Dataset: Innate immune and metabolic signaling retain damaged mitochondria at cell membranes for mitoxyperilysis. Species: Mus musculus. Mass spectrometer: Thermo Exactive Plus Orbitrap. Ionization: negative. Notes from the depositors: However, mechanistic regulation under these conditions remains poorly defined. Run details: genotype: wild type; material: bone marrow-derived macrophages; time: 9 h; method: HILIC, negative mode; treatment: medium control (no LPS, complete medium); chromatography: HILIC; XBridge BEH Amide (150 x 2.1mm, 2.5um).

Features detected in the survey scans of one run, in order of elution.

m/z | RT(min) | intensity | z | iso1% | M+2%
424.1546 | 12.00 | 4.5e5 | - | - | -
282.1838 | 12.00 | 2.2e5 | - | - | -
180.0335 | 12.00 | 1.3e5 | - | - | -
390.1703 | 12.00 | 1.2e5 | - | - | -
463.2195 | 12.00 | 1.0e5 | - | - | -
201.8020 | 12.00 | 8.5e4 | - | - | -
569.2735 | 12.00 | 8.0e4 | - | - | -
152.0352 | 12.00 | 7.6e4 | - | - | -
160.0074 | 12.00 | 3.8e4 | - | - | -
175.0612 | 12.00 | 3.8e4 | - | - | -
136.0282 | 12.04 | 8.0e5 | 1 | 5 | -
460.1311 | 12.04 | 1.6e5 | - | - | -
222.9678 | 12.04 | 9.8e4 | - | - | -
306.0577 | 12.04 | 9.6e4 | - | - | -
282.0327 | 12.04 | 7.9e4 | - | - | -
172.0050 | 12.04 | 6.0e4 | - | - | -
140.0354 | 12.04 | 5.7e4 | - | - | -
435.2514 | 12.04 | 5.5e4 | - | - | -
111.0087 | 12.04 | 5.3e4 | - | - | -
255.8219 | 12.04 | 4.3e4 | - | - | -
293.1141 | 12.04 | 3.7e4 | - | - | -
111.0200 | 12.08 | 6.8e5 | 1 | 3 | -
557.3101 | 12.08 | 5.6e5 | 1 | 35 | -
280.0359 | 12.08 | 2.9e5 | - | - | -
200.0564 | 12.08 | 2.1e5 | - | - | -
152.8837 | 12.08 | 2.0e5 | - | - | -
341.0796 | 12.08 | 1.5e5 | - | - | -
512.3348 | 12.08 | 1.5e5 | - | - | -
433.1065 | 12.08 | 1.2e5 | - | - | -
288.9221 | 12.08 | 8.3e4 | - | - | -
135.0487 | 12.08 | 7.1e4 | - | - | -
244.0590 | 12.08 | 6.6e4 | - | - | -
185.0222 | 12.08 | 5.9e4 | - | - | -
257.0776 | 12.08 | 5.7e4 | - | - | -
122.0248 | 12.08 | 4.0e4 | - | - | -
172.0615 | 12.12 | 2.3e5 | - | - | -
150.8866 | 12.12 | 1.5e5 | - | - | -
327.1136 | 12.12 | 9.9e4 | - | - | -
110.0247 | 12.12 | 7.9e4 | - | - | -
350.1505 | 12.12 | 3.7e4 | - | - | -
401.1344 | 12.16 | 3.5e5 | 1 | 15 | 27
252.0874 | 12.16 | 3.2e5 | - | - | -
158.8466 | 12.16 | 1.6e5 | - | - | -
268.8005 | 12.16 | 1.2e5 | - | - | -
270.7977 | 12.16 | 8.5e4 | - | - | -
222.0772 | 12.16 | 8.5e4 | - | - | -
199.0380 | 12.16 | 5.6e4 | - | - | -
406.0396 | 12.16 | 4.3e4 | - | - | -
89.0011 | 12.16 | 4.2e4 | - | - | -
277.1555 | 12.20 | 3.5e5 | 1 | 22 | -
162.0421 | 12.20 | 2.6e5 | - | - | -
145.0506 | 12.20 | 2.3e5 | - | - | -
166.9837 | 12.20 | 1.9e5 | - | - | -
234.0803 | 12.20 | 1.7e5 | - | - | -
324.0854 | 12.20 | 1.6e5 | - | - | -
194.0458 | 12.20 | 1.6e5 | - | - | -
240.0465 | 12.20 | 6.0e4 | - | - | -
192.9979 | 12.20 | 5.1e4 | - | - | -
99.9258 | 12.20 | 4.9e4 | - | - | -
328.9820 | 12.20 | 3.7e4 | - | - | -
415.1500 | 12.24 | 5.6e5 | 1 | 16 | 32
251.0783 | 12.24 | 2.3e5 | - | - | -
514.2836 | 12.24 | 1.2e5 | - | - | -
89.0152 | 12.24 | 7.5e4 | - | - | -
235.0449 | 12.24 | 7.2e4 | - | - | -
326.0825 | 12.24 | 5.4e4 | - | - | -
290.0880 | 12.24 | 5.2e4 | - | - | -
203.0495 | 12.24 | 4.3e4 | - | - | -
341.0365 | 12.24 | 3.9e4 | - | - | -
326.1105 | 12.28 | 7.9e5 | - | - | -
303.0632 | 12.28 | 5.5e5 | - | - | -
266.0892 | 12.28 | 4.8e5 | 1 | 12 | -
364.1068 | 12.28 | 2.8e5 | 1 | 16 | -
292.0706 | 12.28 | 6.7e4 | - | - | -
426.0180 | 12.28 | 5.7e4 | - | - | -
262.9449 | 12.28 | 3.9e4 | - | - | -
298.9894 | 12.32 | 9.1e5 | 1 | 5 | 6
281.0542 | 12.32 | 9.1e5 | 1 | 9 | 30
293.0331 | 12.32 | 8.4e5 | 1 | 10 | -
112.0516 | 12.32 | 6.1e5 | - | - | -
134.8661 | 12.32 | 4.7e5 | - | - | -
204.0699 | 12.32 | 3.7e5 | 1 | 9 | -
305.0601 | 12.32 | 2.3e5 | - | - | -
220.9708 | 12.32 | 1.8e5 | - | - | -
148.0283 | 12.32 | 1.4e5 | - | - | -
243.9677 | 12.32 | 1.3e5 | - | - | -
259.1296 | 12.32 | 9.7e4 | - | - | -
251.0046 | 12.32 | 8.3e4 | - | - | -
89.0021 | 12.32 | 8.1e4 | - | - | -
363.1106 | 12.32 | 7.8e4 | - | - | -
297.0842 | 12.32 | 6.9e4 | - | - | -
150.0254 | 12.32 | 6.9e4 | - | - | -
128.9991 | 12.32 | 5.2e4 | - | - | -
470.0986 | 12.32 | 5.0e4 | - | - | -
270.0573 | 12.32 | 4.5e4 | - | - | -
189.0769 | 12.32 | 4.3e4 | - | - | -
89.0129 | 12.32 | 3.9e4 | - | - | -
356.0936 | 12.32 | 3.8e4 | - | - | -
186.0455 | 12.36 | 8.4e5 | - | - | -
141.0170 | 12.36 | 5.1e5 | - | - | -
150.8866 | 12.36 | 4.5e5 | - | - | -
152.8837 | 12.36 | 4.3e5 | - | - | -
146.0459 | 12.36 | 4.0e5 | - | - | -
261.0911 | 12.36 | 3.5e5 | - | - | -
268.8005 | 12.36 | 3.1e5 | - | - | -
346.0556 | 12.36 | 2.7e5 | - | - | -
193.0997 | 12.36 | 2.3e5 | - | - | -
266.8035 | 12.36 | 2.2e5 | - | - | -
78.9588 | 12.36 | 2.1e5 | - | - | -
145.0618 | 12.36 | 2.0e5 | - | - | -
270.7976 | 12.36 | 2.0e5 | - | - | -
116.9725 | 12.36 | 1.6e5 | - | - | -
128.0353 | 12.36 | 1.5e5 | - | - | -
222.0118 | 12.36 | 1.5e5 | - | - | -
568.2685 | 12.36 | 1.4e5 | 1 | 46 | -
263.0588 | 12.36 | 1.4e5 | - | - | -
132.9463 | 12.36 | 1.1e5 | - | - | -
89.0152 | 12.36 | 1.1e5 | - | - | -
89.0331 | 12.36 | 9.7e4 | - | - | -
119.9470 | 12.36 | 8.5e4 | - | - | -
89.0460 | 12.36 | 6.9e4 | - | - | -
249.0878 | 12.36 | 6.8e4 | - | - | -
245.0776 | 12.36 | 5.9e4 | - | - | -
115.0207 | 12.36 | 5.7e4 | - | - | -
161.0456 | 12.36 | 4.8e4 | - | - | -
269.0151 | 12.36 | 4.2e4 | - | - | -
155.9519 | 12.36 | 3.9e4 | - | - | -
162.0231 | 12.36 | 3.7e4 | - | - | -
219.0679 | 12.40 | 2.7e5 | - | - | -
225.0242 | 12.40 | 9.5e4 | - | - | -
218.0718 | 12.40 | 6.3e4 | - | - | -
89.0470 | 12.40 | 5.8e4 | - | - | -
464.3012 | 12.40 | 4.9e4 | - | - | -
283.0114 | 12.40 | 4.2e4 | - | - | -
546.2827 | 12.40 | 4.2e4 | - | - | -
538.3143 | 12.40 | 3.9e4 | - | - | -
522.2829 | 12.44 | 7.1e5 | 1 | 23 | -
89.0154 | 12.48 | 1.0e5 | - | - | -
89.0334 | 12.48 | 9.9e4 | - | - | -
89.0462 | 12.48 | 7.8e4 | - | - | -
89.0021 | 12.48 | 7.5e4 | - | - | -
293.1139 | 12.48 | 6.7e4 | - | - | -
513.1540 | 12.48 | 6.2e4 | - | - | -
294.0323 | 12.48 | 4.9e4 | - | - | -
270.7976 | 12.52 | 9.0e5 | - | - | -
266.8035 | 12.52 | 7.6e5 | - | - | -
141.0169 | 12.52 | 5.2e5 | - | - | -
152.8835 | 12.52 | 4.5e5 | - | - | -
146.0459 | 12.52 | 4.2e5 | - | - | -
150.8867 | 12.52 | 4.0e5 | - | - | -
346.0555 | 12.52 | 2.7e5 | - | - | -
210.8421 | 12.52 | 1.8e5 | - | - | -
208.8450 | 12.52 | 1.8e5 | - | - | -
71.0134 | 12.52 | 1.6e5 | - | - | -
128.0353 | 12.52 | 1.6e5 | - | - | -
145.0619 | 12.52 | 1.6e5 | - | - | -
116.9725 | 12.52 | 1.5e5 | - | - | -
449.2038 | 12.52 | 1.2e5 | - | - | -
157.0273 | 12.52 | 1.1e5 | - | - | -
146.9830 | 12.52 | 1.0e5 | - | - | -
133.0142 | 12.52 | 1.0e5 | - | - | -
208.0614 | 12.52 | 6.7e4 | - | - | -
89.0324 | 12.52 | 5.3e4 | - | - | -
256.2361 | 12.52 | 4.4e4 | - | - | -
96.9695 | 12.56 | 4.7e5 | - | - | -
137.0356 | 12.56 | 2.9e5 | - | - | -
241.1191 | 12.56 | 2.5e5 | 1 | 15 | -
623.3226 | 12.56 | 1.8e5 | - | - | -
153.0303 | 12.56 | 1.6e5 | - | - | -
78.9587 | 12.56 | 9.0e4 | - | - | -
89.0150 | 12.56 | 6.5e4 | - | - | -
520.2673 | 12.56 | 5.4e4 | - | - | -
121.0506 | 12.56 | 5.2e4 | - | - | -
224.0674 | 12.56 | 5.1e4 | - | - | -
215.1038 | 12.56 | 4.4e4 | - | - | -
836.3909 | 12.56 | 4.2e4 | - | - | -
89.0074 | 12.56 | 3.8e4 | - | - | -
283.1184 | 12.56 | 3.7e4 | - | - | -
643.2900 | 12.60 | 2.3e5 | - | - | -
258.0549 | 12.60 | 2.0e5 | - | - | -
89.0463 | 12.60 | 7.8e4 | - | - | -
164.0577 | 12.60 | 6.8e4 | - | - | -
181.0717 | 12.60 | 5.2e4 | - | - | -
510.3197 | 12.60 | 4.9e4 | - | - | -
305.0543 | 12.60 | 4.5e4 | - | - | -
240.0464 | 12.60 | 4.0e4 | - | - | -
159.0244 | 12.60 | 3.9e4 | - | - | -
187.0028 | 12.64 | 1.1e5 | - | - | -
71.0498 | 12.64 | 5.5e4 | - | - | -
291.1016 | 12.64 | 5.2e4 | - | - | -
510.2829 | 12.64 | 4.8e4 | - | - | -
151.0460 | 12.64 | 4.7e4 | - | - | -
93.0457 | 12.64 | 3.6e4 | - | - | -
152.0232 | 12.68 | 5.5e5 | 1 | 6 | -
252.0874 | 12.68 | 3.8e5 | 1 | 12 | -
494.2519 | 12.68 | 1.3e5 | - | - | -
108.0202 | 12.68 | 1.1e5 | - | - | -
130.9962 | 12.68 | 4.0e4 | - | - | -
194.0167 | 12.68 | 3.6e4 | - | - | -
146.0822 | 12.72 | 5.9e5 | 1 | 6 | -
496.2674 | 12.72 | 3.7e5 | 1 | 18 | -
88.0403 | 12.72 | 3.0e5 | - | - | -
164.8378 | 12.72 | 2.8e5 | - | - | -
219.1007 | 12.72 | 1.7e5 | - | - | -
625.3375 | 12.72 | 1.1e5 | - | - | -
71.0495 | 12.72 | 8.9e4 | - | - | -
316.1206 | 12.72 | 7.5e4 | - | - | -
682.6501 | 12.72 | 4.8e4 | - | - | -
154.0621 | 12.72 | 4.7e4 | - | - | -
167.8367 | 12.72 | 4.7e4 | - | - | -
322.0770 | 12.72 | 4.2e4 | - | - | -
401.1343 | 12.76 | 3.4e5 | 1 | 27 | 32
595.2888 | 12.76 | 2.7e5 | 1 | 29 | -
148.9910 | 12.76 | 1.6e5 | - | - | -
279.1017 | 12.76 | 1.5e5 | 1 | 9 | -
140.0101 | 12.76 | 1.4e5 | - | - | -
194.0458 | 12.76 | 1.4e5 | - | - | -
299.9888 | 12.76 | 7.9e4 | - | - | -
611.3217 | 12.76 | 6.2e4 | - | - | -
199.1703 | 12.76 | 5.0e4 | - | - | -
114.0309 | 12.80 | 9.9e5 | - | - | -
193.0133 | 12.80 | 8.3e5 | - | - | -
97.0043 | 12.80 | 6.6e5 | - | - | -
411.1074 | 12.80 | 4.9e5 | - | - | -
195.0103 | 12.80 | 2.6e5 | - | - | -
158.0337 | 12.80 | 2.1e5 | - | - | -
413.1046 | 12.80 | 1.9e5 | - | - | -
332.0765 | 12.80 | 6.5e4 | - | - | -
425.1386 | 12.80 | 5.1e4 | - | - | -
585.3412 | 12.84 | 5.6e5 | 1 | 31 | -
449.1736 | 12.84 | 1.4e5 | - | - | -
465.1808 | 12.84 | 1.1e5 | - | - | -
296.0997 | 12.84 | 1.1e5 | - | - | -
501.1571 | 12.84 | 7.1e4 | - | - | -
585.3047 | 12.88 | 1.7e5 | - | - | -
351.1017 | 12.88 | 4.4e4 | - | - | -
583.3254 | 12.92 | 5.4e5 | 1 | 26 | -
569.2736 | 12.92 | 2.0e5 | - | - | -
259.1295 | 12.92 | 2.0e5 | - | - | -
201.0534 | 12.92 | 1.8e5 | - | - | -
136.8619 | 12.92 | 1.5e5 | - | - | -
304.9454 | 12.92 | 1.2e5 | - | - | -
290.0878 | 12.92 | 1.1e5 | - | - | -
316.1664 | 12.92 | 8.5e4 | - | - | -
89.0020 | 12.92 | 7.0e4 | - | - | -
203.0504 | 12.92 | 5.9e4 | - | - | -
263.0225 | 12.97 | 3.1e5 | 1 | 11 | -
132.8863 | 12.97 | 2.3e5 | - | - | -
224.0595 | 12.97 | 7.7e4 | - | - | -
451.1653 | 12.97 | 6.6e4 | - | - | -
583.2886 | 12.97 | 4.9e4 | - | - | -
89.0025 | 12.97 | 4.2e4 | - | - | -
227.1036 | 12.97 | 3.9e4 | - | - | -
241.1191 | 13.01 | 5.1e5 | 1 | 11 | -
412.1107 | 13.01 | 1.1e5 | - | - | -
216.0875 | 13.01 | 9.1e4 | - | - | -
669.4881 | 13.01 | 7.0e4 | - | - | -
340.2240 | 13.01 | 6.5e4 | - | - | -
89.0340 | 13.01 | 5.3e4 | - | - | -
89.0158 | 13.01 | 5.2e4 | - | - | -
125.0010 | 13.01 | 5.1e4 | - | - | -
344.1826 | 13.01 | 5.0e4 | - | - | -
229.0481 | 13.01 | 4.9e4 | - | - | -
633.5119 | 13.01 | 4.4e4 | - | - | -
300.1560 | 13.01 | 3.6e4 | - | - | -
277.1554 | 13.05 | 4.0e5 | 1 | 18 | -
557.3100 | 13.05 | 3.5e5 | - | - | -
205.0172 | 13.05 | 1.2e5 | - | - | -
89.0331 | 13.05 | 9.0e4 | - | - | -
141.9802 | 13.05 | 4.5e4 | - | - | -
526.1645 | 13.09 | 2.9e5 | 1 | 36 | -
293.0654 | 13.09 | 6.2e4 | - | - | -
89.0473 | 13.09 | 4.7e4 | - | - | -
226.9683 | 13.13 | 2.5e5 | - | - | -
190.0542 | 13.13 | 1.7e5 | - | - | -
180.0526 | 13.13 | 6.6e4 | - | - | -
136.8630 | 13.17 | 1.2e6 | - | - | -
130.0509 | 13.17 | 9.2e5 | - | - | -
293.1139 | 13.17 | 2.4e5 | - | - | -
135.0300 | 13.17 | 1.3e5 | - | - | -
263.1396 | 13.17 | 1.1e5 | - | - | -
89.0466 | 13.17 | 6.0e4 | - | - | -
89.0020 | 13.17 | 4.5e4 | - | - | -
417.1810 | 13.17 | 4.1e4 | - | - | -
500.3101 | 13.17 | 4.0e4 | - | - | -
275.1032 | 13.21 | 1.4e5 | - | - | -
208.0614 | 13.21 | 1.0e5 | - | - | -
243.1711 | 13.25 | 1.1e6 | 1 | 12 | -
262.0596 | 13.25 | 2.7e5 | 1 | 11 | 30
279.1478 | 13.25 | 7.7e4 | - | - | -
567.3512 | 13.25 | 4.0e4 | - | - | -
785.0059 | 13.25 | 3.9e4 | - | - | -
323.1071 | 13.25 | 3.8e4 | - | - | -
269.0773 | 13.29 | 5.1e5 | - | - | -
279.1015 | 13.29 | 1.3e5 | - | - | -
134.8835 | 13.29 | 9.3e4 | - | - | -
136.0344 | 13.29 | 7.6e4 | - | - | -
108.0200 | 13.29 | 5.1e4 | - | - | -
498.3407 | 13.29 | 5.1e4 | - | - | -
365.0912 | 13.29 | 4.5e4 | - | - | -
307.0516 | 13.29 | 4.4e4 | - | - | -
330.0690 | 13.29 | 4.1e4 | - | - | -
139.9845 | 13.33 | 4.6e5 | - | - | -
283.0681 | 13.33 | 2.1e5 | 1 | 15 | -
137.9866 | 13.33 | 1.6e5 | - | - | -
215.0327 | 13.33 | 1.3e5 | - | - | -
339.0782 | 13.33 | 1.0e5 | - | - | -
295.1118 | 13.33 | 6.7e4 | - | - | -
89.0154 | 13.33 | 5.3e4 | - | - | -
217.0296 | 13.33 | 4.8e4 | - | - | -
163.8395 | 13.37 | 8.1e5 | - | - | -
114.0560 | 13.37 | 1.3e5 | - | - | -
312.0947 | 13.37 | 6.4e4 | - | - | -
251.0672 | 13.37 | 4.4e4 | - | - | -
134.0742 | 13.37 | 3.8e4 | - | - | -
158.0458 | 13.41 | 4.6e4 | - | - | -
89.0334 | 13.41 | 4.3e4 | - | - | -
267.1208 | 13.41 | 4.2e4 | - | - | -
174.0770 | 13.45 | 8.8e4 | - | - | -
296.0786 | 13.45 | 4.7e4 | - | - | -
482.7559 | 13.45 | 4.4e4 | - | - | -
470.2541 | 13.45 | 3.9e4 | - | - | -
291.1017 | 13.49 | 1.1e5 | - | - | -
748.9287 | 13.49 | 6.7e4 | 2 | 88 | -
267.0268 | 13.49 | 5.4e4 | - | - | -
749.9361 | 13.53 | 3.6e5 | 2 | 56 | -
735.9186 | 13.53 | 1.4e5 | 2 | 68 | -
155.0019 | 13.53 | 4.0e4 | - | - | -
470.7559 | 13.53 | 3.7e4 | - | - | -
708.8954 | 13.57 | 1.5e5 | 2 | 67 | -
298.0695 | 13.57 | 1.3e5 | 1 | 14 | 54
482.2541 | 13.57 | 9.5e4 | - | - | -
88.0402 | 13.57 | 8.7e4 | - | - | -
189.0339 | 13.57 | 7.0e4 | - | - | -
742.9264 | 13.57 | 4.4e4 | - | - | -
268.0711 | 13.61 | 1.0e6 | 1 | 6 | 7
279.1016 | 13.61 | 3.6e5 | 1 | 12 | -
736.9268 | 13.61 | 2.6e5 | 2 | 55 | -
224.0596 | 13.61 | 1.9e5 | - | - | -
290.0878 | 13.61 | 1.8e5 | - | - | -
304.0471 | 13.61 | 1.6e5 | - | - | -
706.9017 | 13.61 | 1.5e5 | 2 | 58 | -
676.8912 | 13.61 | 1.1e5 | 2 | 78 | -
306.0439 | 13.61 | 7.8e4 | - | - | -
134.0231 | 13.61 | 7.1e4 | - | - | -
722.9104 | 13.61 | 6.8e4 | 2 | 88 | -
157.0870 | 13.61 | 6.0e4 | - | - | -
757.9335 | 13.61 | 4.8e4 | 2 | 70 | -
326.0645 | 13.61 | 4.6e4 | - | - | -
193.8155 | 13.61 | 4.4e4 | - | - | -
201.0256 | 13.61 | 4.3e4 | - | - | -
334.1229 | 13.61 | 4.0e4 | - | - | -
67.3021 | 13.61 | 3.8e4 | - | - | -
330.1670 | 13.61 | 3.6e4 | - | - | -
397.2456 | 13.69 | 7.7e4 | 1 | 24 | -
125.8728 | 13.69 | 5.4e4 | - | - | -
154.9339 | 13.73 | 7.6e4 | - | - | -
234.9755 | 13.73 | 4.2e4 | - | - | -
327.1348 | 13.77 | 8.5e5 | 1 | 19 | -
123.9020 | 13.77 | 3.5e5 | - | - | -
198.0900 | 13.77 | 2.8e5 | - | - | -
155.9111 | 13.77 | 2.3e5 | - | - | -
157.9083 | 13.77 | 2.0e5 | - | - | -
125.9002 | 13.77 | 1.7e5 | - | - | -
447.1916 | 13.77 | 1.4e5 | - | - | -
200.0870 | 13.77 | 1.2e5 | - | - | -
125.8991 | 13.77 | 1.2e5 | - | - | -
353.0486 | 13.77 | 1.1e5 | - | - | -
302.0657 | 13.77 | 9.8e4 | - | - | -
257.8188 | 13.77 | 9.2e4 | - | - | -
255.8217 | 13.77 | 7.8e4 | - | - | -
127.8734 | 13.77 | 5.1e4 | - | - | -
146.0460 | 13.77 | 4.6e4 | - | - | -
233.0275 | 13.77 | 4.4e4 | - | - | -
96.9695 | 13.77 | 4.1e4 | - | - | -
223.7983 | 13.77 | 3.9e4 | - | - | -
183.0159 | 13.81 | 3.1e5 | 1 | 5 | -
363.1114 | 13.81 | 7.7e4 | - | - | -
128.9991 | 13.81 | 7.6e4 | - | - | -
140.9863 | 13.81 | 6.5e4 | - | - | -
269.0542 | 13.81 | 6.4e4 | - | - | -
127.8973 | 13.81 | 6.3e4 | - | - | -
156.9118 | 13.81 | 5.1e4 | - | - | -
188.8833 | 13.81 | 4.6e4 | - | - | -
302.1506 | 13.81 | 4.3e4 | - | - | -
219.8454 | 13.81 | 4.1e4 | - | - | -
221.8003 | 13.81 | 3.7e4 | - | - | -
72.9427 | 13.85 | 4.9e5 | - | - | -
150.0422 | 13.85 | 6.5e4 | - | - | -
402.1225 | 13.85 | 6.1e4 | - | - | -
130.9962 | 13.85 | 5.3e4 | - | - | -
129.8685 | 13.85 | 4.4e4 | - | - | -
366.1456 | 13.85 | 4.3e4 | - | - | -
134.8835 | 13.93 | 1.7e5 | - | - | -
261.1274 | 13.93 | 1.2e5 | - | - | -
459.2392 | 13.93 | 3.6e4 | - | - | -
263.1397 | 13.97 | 1.4e5 | - | - | -
280.0515 | 13.97 | 1.3e5 | - | - | -
850.9606 | 13.97 | 1.1e5 | 2 | 62 | -
188.8840 | 13.97 | 5.8e4 | - | - | -
